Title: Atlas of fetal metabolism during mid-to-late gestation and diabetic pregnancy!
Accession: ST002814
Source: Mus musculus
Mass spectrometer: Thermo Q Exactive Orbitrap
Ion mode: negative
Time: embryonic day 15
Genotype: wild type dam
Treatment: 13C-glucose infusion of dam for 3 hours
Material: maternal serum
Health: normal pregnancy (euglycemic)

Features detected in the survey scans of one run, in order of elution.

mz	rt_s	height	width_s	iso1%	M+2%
700.707	1040	2.1e4	96	-	-
183.027	1043	1.1e5	31	-	-
760.671	1043	2.8e4	66	-	-
906.590	1043	2.6e4	67	-	-
160.955	1047	2.3e4	28	-	-
588.698	1047	1.9e4	39	-	-
566.716	1047	1.9e4	38	-	-
729.672	1047	1.8e4	21	-	-
129.999	1047	1.7e4	96	-	-
100.988	1050	5.5e4	49	-	-
482.734	1050	2.0e4	28	-	-
479.788	1050	2.0e4	60	-	-
656.707	1050	1.5e4	39	-	-
686.656	1054	2.0e4	18	-	-
487.775	1054	1.9e4	28	-	-
540.756	1054	1.6e4	24	-	-
529.766	1057	2.2e4	24	-	-
734.654	1057	2.0e4	28	-	-
602.673	1057	1.9e4	21	-	-
497.781	1057	1.9e4	17	-	-
510.756	1057	1.6e4	28	-	-
182.946	1061	4.0e4	35	-	-
182.980	1061	3.7e4	28	-	-
437.797	1061	2.2e4	42	-	-
616.719	1061	1.7e4	21	-	-
116.927	1064	3.4e4	38	-	-
744.698	1064	2.0e4	82	-	-
364.847	1068	2.5e4	121	-	-
298.876	1068	1.9e4	160	-	-
143.033	1068	1.7e4	81	-	-
182.942	1068	1.7e4	28	-	-
100.958	1071	4.8e4	28	-	-
95.003	1071	1.9e4	57	-	-
766.680	1079	5.9e4	98	-	-
599.746	1079	3.4e4	46	-	-
994.581	1079	2.9e4	84	-	-
311.168	1079	1.9e4	252	-	-
484.798	1079	1.7e4	47	-	-
182.991	1082	1.2e5	64	-	-
485.796	1082	4.3e4	94	-	-
116.947	1082	2.7e4	49	-	-
688.696	1082	1.7e4	50	-	-
183.031	1086	3.1e4	22	-	-
372.845	1086	1.9e4	106	-	-
566.759	1086	1.9e4	118	-	-
641.738	1086	1.7e4	47	-	-
424.827	1089	1.2e5	130	-	-
383.855	1089	4.9e4	90	-	-
872.645	1089	4.5e4	96	-	-
391.841	1089	4.2e4	116	-	-
477.809	1089	3.8e4	102	-	-
425.329	1089	1.8e4	43	-	-
423.830	1089	1.7e4	54	-	-
363.858	1093	9.2e4	93	18	-
978.608	1093	2.3e4	104	-	-
591.760	1093	2.3e4	78	-	-
367.846	1093	1.8e4	104	-	-
576.774	1093	1.5e4	107	-	-
438.817	1097	2.1e4	75	-	-
491.799	1097	1.7e4	29	-	-
430.831	1097	1.6e4	160	-	-
100.973	1100	5.8e4	103	-	-
474.805	1100	3.5e4	113	-	-
94.969	1100	2.1e4	65	-	-
351.872	1100	2.0e4	196	-	-
469.822	1100	1.8e4	167	-	-
183.028	1104	1.2e5	61	-	-
182.937	1104	1.1e5	83	-	-
644.742	1104	8.2e4	104	-	-
185.026	1104	3.8e4	85	-	-
856.671	1104	3.5e4	93	-	-
100.996	1104	2.8e4	32	-	-
441.821	1104	2.6e4	97	-	-
95.003	1104	2.1e4	118	-	-
750.706	1107	3.8e4	115	-	-
184.989	1107	3.2e4	28	-	-
622.760	1107	2.4e4	149	-	-
672.722	1107	1.9e4	104	-	-
116.973	1107	1.7e4	36	-	-
145.122	1107	1.6e4	86	-	-
550.785	1107	1.5e4	171	-	-
418.839	1111	2.7e4	217	-	-
734.732	1111	1.9e4	68	-	-
583.773	1111	1.7e4	68	-	-
359.869	1111	1.7e4	185	-	-
684.734	1111	1.6e4	104	-	-
580.768	1111	1.6e4	54	-	-
686.732	1111	1.6e4	29	-	-
162.959	1114	1.7e5	61	-	-
182.955	1114	1.0e5	203	-	-
348.873	1114	5.2e4	196	-	-
628.768	1114	4.9e4	168	-	-
562.797	1114	3.9e4	178	-	-
389.858	1114	2.2e4	153	-	-
588.740	1114	1.6e4	104	-	-
522.804	1118	1.0e5	181	-	-
182.956	1118	9.6e4	196	-	-
510.802	1118	2.1e4	189	-	-
572.765	1118	2.1e4	175	-	-
182.943	1118	2.0e4	29	-	-
